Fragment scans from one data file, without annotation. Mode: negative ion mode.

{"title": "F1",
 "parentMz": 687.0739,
 "data": [[181.982, 25], [195.003, 25], [220.894, 25], [296.955, 25], [321.048, 100], [322.057, 50], [444.971, 75], [444.992, 50], [455.091, 25], [687.065, 25]]}

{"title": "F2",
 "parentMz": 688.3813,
 "data": [[201.081, 34], [464.293, 34], [464.323, 100]]}

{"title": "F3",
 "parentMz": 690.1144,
 "data": [[59.013, 6], [61.984, 14], [65.991, 6], [112.985, 29], [132.987, 6], [184.979, 6], [300.982, 6], [352.945, 6], [359.898, 6], [401.860, 6], [423.020, 6], [441.038, 6], [472.866, 6], [547.933, 6], [552.277, 6], [565.868, 6], [570.644, 6], [577.087, 6], [690.111, 100]]}

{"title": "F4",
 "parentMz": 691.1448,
 "data": [[61.987, 5], [68.992, 10], [112.983, 100], [132.985, 10], [162.977, 5], [192.050, 10], [252.072, 12], [274.049, 7], [429.072, 5], [466.959, 5], [489.105, 10], [511.076, 12], [511.114, 5], [527.141, 28], [527.180, 10], [549.129, 24], [571.072, 5], [571.092, 5], [571.116, 5], [571.139, 5], [631.112, 5]]}

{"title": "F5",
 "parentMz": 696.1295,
 "data": [[113.051, 3], [138.978, 3], [267.028, 3], [289.026, 3], [328.040, 5], [346.053, 11], [347.045, 3], [391.103, 5], [408.001, 3], [412.722, 3], [417.952, 3], [544.822, 3], [562.570, 5], [563.079, 3], [564.125, 3], [571.818, 3], [581.816, 3], [582.815, 3], [585.283, 3], [608.110, 5], [608.131, 3], [696.136, 100]]}

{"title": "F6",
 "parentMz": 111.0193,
 "data": [[41.996, 100]]}

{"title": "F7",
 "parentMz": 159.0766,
 "data": [[59.009, 100], [61.984, 50], [99.921, 50], [100.928, 50], [116.917, 50]]}

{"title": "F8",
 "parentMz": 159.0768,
 "data": [[41.997, 20], [59.013, 100], [61.014, 20], [61.984, 41], [99.925, 41], [100.930, 61]]}

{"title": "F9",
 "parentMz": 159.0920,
 "data": [[41.997, 3], [55.014, 3], [59.010, 71], [60.990, 3], [61.013, 3], [61.986, 34], [76.966, 8], [78.960, 3], [83.924, 8], [90.005, 3], [94.977, 8], [96.970, 3], [99.921, 18], [100.929, 100], [115.918, 11], [116.927, 8], [119.009, 3], [123.896, 3], [129.056, 3], [130.058, 3], [159.093, 15]]}

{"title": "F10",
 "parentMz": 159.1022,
 "data": [[40.999, 3], [61.982, 3], [83.926, 7], [90.010, 3], [92.989, 3], [99.053, 3], [99.923, 29], [100.930, 100], [113.095, 3], [115.917, 3], [116.925, 10], [131.065, 3]]}

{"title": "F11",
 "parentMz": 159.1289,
 "data": [[55.016, 4], [59.011, 9], [61.987, 13], [68.995, 4], [76.965, 13], [83.931, 9], [99.921, 21], [100.932, 100], [116.917, 4], [131.068, 4], [141.885, 9]]}

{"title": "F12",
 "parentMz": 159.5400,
 "data": [[41.000, 16], [61.984, 5], [90.032, 16], [91.016, 16], [101.928, 5], [104.044, 5], [116.048, 100], [118.024, 5], [131.033, 39], [132.043, 29]]}

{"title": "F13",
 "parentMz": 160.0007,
 "data": [[59.012, 40], [61.987, 100], [63.988, 20], [100.923, 20], [116.041, 40], [116.929, 40], [132.042, 20]]}

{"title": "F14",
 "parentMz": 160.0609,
 "data": [[101.932, 51], [116.044, 100]]}

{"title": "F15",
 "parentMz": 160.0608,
 "data": [[101.932, 51], [116.044, 100]]}

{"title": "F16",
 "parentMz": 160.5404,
 "data": [[41.001, 4], [43.016, 32], [44.996, 4], [89.022, 100]]}

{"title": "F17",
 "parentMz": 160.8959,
 "data": [[59.010, 100], [101.056, 66], [101.921, 34], [102.933, 100], [116.926, 66], [142.916, 66], [143.881, 34]]}

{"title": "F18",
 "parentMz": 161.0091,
 "data": [[59.010, 47], [59.964, 5], [60.987, 5], [73.025, 5], [76.966, 100], [82.975, 27], [94.976, 27], [100.984, 5], [101.059, 16]]}

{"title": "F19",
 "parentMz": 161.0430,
 "data": [[41.001, 4], [43.016, 29], [89.022, 100]]}

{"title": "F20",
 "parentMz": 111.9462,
 "data": [[40.017, 4], [41.001, 4], [41.995, 8], [50.001, 4], [68.011, 4], [79.954, 100]]}

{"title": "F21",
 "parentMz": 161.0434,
 "data": [[41.001, 4], [43.016, 29], [89.022, 100]]}

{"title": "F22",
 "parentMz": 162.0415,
 "data": [[59.012, 100], [92.023, 50], [119.030, 50]]}

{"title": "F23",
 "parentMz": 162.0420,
 "data": [[41.012, 100], [59.010, 100], [76.964, 100]]}

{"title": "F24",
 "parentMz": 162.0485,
 "data": [[41.012, 100], [59.010, 100], [76.964, 100]]}

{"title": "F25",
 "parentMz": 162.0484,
 "data": [[41.001, 33], [41.996, 67], [41.999, 33], [59.010, 100], [60.009, 33], [60.972, 33], [61.986, 100], [63.960, 33], [64.964, 33], [65.993, 33], [66.007, 33], [86.975, 100], [99.918, 33], [99.928, 67], [101.056, 33], [115.919, 100], [116.048, 100], [117.043, 33], [133.038, 67], [134.047, 67], [144.886, 33]]}

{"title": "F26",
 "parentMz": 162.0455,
 "data": [[116.048, 100], [117.923, 100], [160.038, 100]]}

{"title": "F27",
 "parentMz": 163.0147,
 "data": [[42.995, 25], [50.001, 25], [59.009, 100], [59.013, 50], [82.978, 25], [90.982, 25]]}

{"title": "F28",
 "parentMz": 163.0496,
 "data": [[59.011, 100]]}

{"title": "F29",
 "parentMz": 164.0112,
 "data": [[59.011, 100], [63.956, 100]]}

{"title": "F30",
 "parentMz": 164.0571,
 "data": [[41.012, 4], [41.995, 25], [47.963, 11], [48.971, 11], [59.010, 21], [61.983, 11], [63.941, 14], [63.958, 25], [64.948, 100], [64.969, 11], [65.998, 4], [72.006, 4], [78.982, 11], [79.014, 4], [93.034, 4], [94.026, 4], [106.028, 43], [121.044, 4], [122.058, 14], [149.028, 11]]}

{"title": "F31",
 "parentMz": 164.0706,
 "data": [[41.994, 100], [42.997, 25], [44.011, 51], [61.985, 25], [92.047, 51], [121.023, 25], [121.053, 25], [122.050, 25]]}

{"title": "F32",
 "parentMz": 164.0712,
 "data": [[64.951, 40], [103.050, 100]]}

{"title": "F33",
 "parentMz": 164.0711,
 "data": [[49.998, 20], [63.958, 100], [64.952, 40], [78.983, 60]]}

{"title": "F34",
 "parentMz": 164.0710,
 "data": [[42.995, 25], [55.015, 25], [63.960, 100], [64.949, 25], [72.004, 25], [78.981, 25], [117.013, 25]]}

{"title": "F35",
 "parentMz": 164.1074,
 "data": [[63.962, 61], [64.001, 10], [64.947, 20], [65.012, 100], [65.995, 10], [66.007, 20], [68.020, 10], [77.033, 10], [78.981, 20], [92.024, 85], [103.049, 10], [106.027, 10], [106.041, 10], [117.015, 10], [133.013, 10], [135.023, 10]]}

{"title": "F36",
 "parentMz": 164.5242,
 "data": [[59.965, 15], [74.989, 93], [91.018, 16], [132.975, 5], [149.008, 100]]}

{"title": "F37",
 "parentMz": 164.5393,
 "data": [[44.996, 12], [72.990, 80], [73.998, 6], [77.036, 15], [91.052, 11], [101.037, 41], [103.053, 100], [117.030, 21], [119.049, 100], [147.042, 20]]}

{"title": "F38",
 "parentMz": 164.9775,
 "data": [[59.010, 31], [59.964, 11], [74.988, 100], [75.008, 7], [77.038, 6], [79.953, 7], [91.020, 20], [93.032, 4], [132.975, 6], [149.005, 88]]}

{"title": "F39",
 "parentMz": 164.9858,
 "data": [[42.996, 12], [44.996, 6], [59.011, 19], [59.963, 19], [74.988, 76], [75.003, 19], [77.036, 12], [79.050, 6], [79.956, 12], [91.018, 19], [121.033, 6], [132.975, 19], [149.008, 100]]}

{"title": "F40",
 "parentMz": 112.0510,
 "data": [[40.005, 5], [41.012, 100], [41.996, 8], [68.000, 10], [79.952, 9], [112.049, 8]]}

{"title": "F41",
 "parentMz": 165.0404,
 "data": [[59.964, 16], [73.008, 3], [74.988, 100], [91.020, 13], [132.975, 10], [149.007, 97]]}

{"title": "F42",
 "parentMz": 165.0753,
 "data": [[41.996, 100], [44.011, 59], [44.995, 3], [65.995, 4], [67.027, 10], [72.990, 25], [74.988, 11], [77.034, 4], [101.036, 9], [103.053, 32], [108.018, 9], [108.054, 41], [117.031, 6], [119.047, 32], [122.032, 17], [137.080, 15], [147.044, 4], [149.007, 16], [150.014, 9]]}

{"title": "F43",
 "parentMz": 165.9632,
 "data": [[45.990, 50], [48.974, 100], [66.030, 25], [74.985, 50], [75.983, 25], [79.952, 100], [80.958, 75], [86.004, 75], [92.021, 75], [108.016, 25], [112.932, 100], [150.005, 75], [151.015, 25]]}

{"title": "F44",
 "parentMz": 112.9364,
 "data": [[41.001, 11], [68.991, 100], [79.952, 8], [81.949, 5], [95.949, 30]]}

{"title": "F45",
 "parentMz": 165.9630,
 "data": [[45.990, 50], [48.974, 100], [66.030, 25], [74.985, 50], [75.983, 25], [79.952, 100], [80.958, 75], [86.004, 75], [92.021, 75], [108.016, 25], [112.932, 100], [150.005, 75], [151.015, 25]]}

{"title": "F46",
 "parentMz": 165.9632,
 "data": [[45.990, 50], [48.974, 100], [66.030, 25], [74.985, 50], [75.983, 25], [79.952, 100], [80.958, 75], [86.004, 75], [92.021, 75], [108.016, 25], [112.932, 100], [150.005, 75], [151.015, 25]]}

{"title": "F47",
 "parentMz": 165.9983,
 "data": [[44.995, 15], [45.991, 10], [48.971, 10], [66.947, 25], [72.990, 43], [73.993, 20], [74.988, 15], [78.041, 15], [80.021, 25], [81.024, 20], [102.040, 25], [104.054, 66], [108.018, 53], [108.044, 52], [109.020, 100], [112.929, 20], [119.035, 15], [120.047, 50], [136.037, 15], [138.051, 15], [148.046, 27], [150.010, 20]]}

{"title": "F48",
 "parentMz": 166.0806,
 "data": [[41.996, 61], [44.012, 61], [45.007, 25], [45.991, 25], [48.971, 25], [65.953, 25], [66.947, 79], [72.989, 49], [79.952, 25], [86.005, 25], [92.022, 37], [94.036, 25], [102.040, 25], [104.055, 61], [108.021, 25], [108.043, 49], [108.060, 25], [112.937, 49], [118.039, 25], [119.047, 25], [120.049, 100], [120.063, 25]]}

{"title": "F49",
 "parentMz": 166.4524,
 "data": [[78.957, 100]]}

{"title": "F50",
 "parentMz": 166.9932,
 "data": [[68.994, 100], [74.986, 5], [76.969, 7], [108.018, 9], [149.006, 3], [151.001, 8]]}

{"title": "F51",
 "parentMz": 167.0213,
 "data": [[41.996, 100], [69.007, 49], [96.017, 25], [96.999, 11], [124.011, 52], [167.020, 7]]}

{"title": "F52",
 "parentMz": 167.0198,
 "data": [[59.011, 6], [59.964, 19], [68.992, 5], [73.026, 3], [74.988, 100], [76.968, 32], [76.982, 5], [108.018, 3], [118.960, 3], [120.942, 3], [132.975, 5], [134.953, 29], [149.008, 59], [150.986, 15], [151.002, 22]]}

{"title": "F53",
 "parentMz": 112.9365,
 "data": [[41.001, 11], [68.991, 100], [79.952, 8], [81.949, 5], [95.949, 30]]}

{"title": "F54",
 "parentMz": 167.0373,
 "data": [[68.993, 100]]}

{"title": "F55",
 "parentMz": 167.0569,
 "data": [[41.997, 100], [59.011, 20], [65.012, 20], [151.014, 20]]}

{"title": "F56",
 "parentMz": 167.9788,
 "data": [[41.000, 12], [41.995, 25], [48.971, 12], [50.968, 12], [59.010, 12], [61.987, 100], [62.962, 38], [68.012, 12], [74.991, 12], [78.953, 25], [80.963, 12], [86.003, 12], [95.012, 12], [95.931, 25], [104.052, 25], [106.067, 25], [114.927, 25], [118.037, 12], [120.049, 25], [120.967, 38], [123.029, 25], [124.035, 61]]}

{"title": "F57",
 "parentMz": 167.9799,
 "data": [[61.983, 66], [74.989, 66], [95.931, 100], [108.015, 34], [123.004, 100], [123.032, 34], [124.032, 34], [150.010, 66], [153.005, 66]]}

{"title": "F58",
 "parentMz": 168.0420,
 "data": [[41.995, 100], [61.986, 13], [65.010, 4], [74.987, 4], [75.987, 4], [78.916, 13], [80.964, 4], [114.931, 4], [123.030, 13], [124.033, 4], [150.003, 4], [151.999, 8]]}

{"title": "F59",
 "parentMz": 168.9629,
 "data": [[41.000, 20], [48.973, 10], [57.032, 10], [59.009, 10], [73.025, 89], [74.988, 100], [76.982, 10], [79.954, 30], [80.960, 20], [82.024, 10], [96.959, 41], [112.932, 30], [125.029, 10], [125.094, 10], [132.980, 10], [134.951, 10], [149.012, 100], [150.996, 10], [153.001, 20], [154.046, 10]]}

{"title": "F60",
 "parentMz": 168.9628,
 "data": [[41.000, 20], [48.973, 10], [57.032, 10], [59.009, 10], [73.025, 89], [74.988, 100], [76.982, 10], [79.954, 30], [80.960, 20], [82.024, 10], [96.959, 41], [112.932, 30], [125.029, 10], [125.094, 10], [132.980, 10], [134.951, 10], [149.012, 100], [150.996, 10], [153.001, 20], [154.046, 10]]}
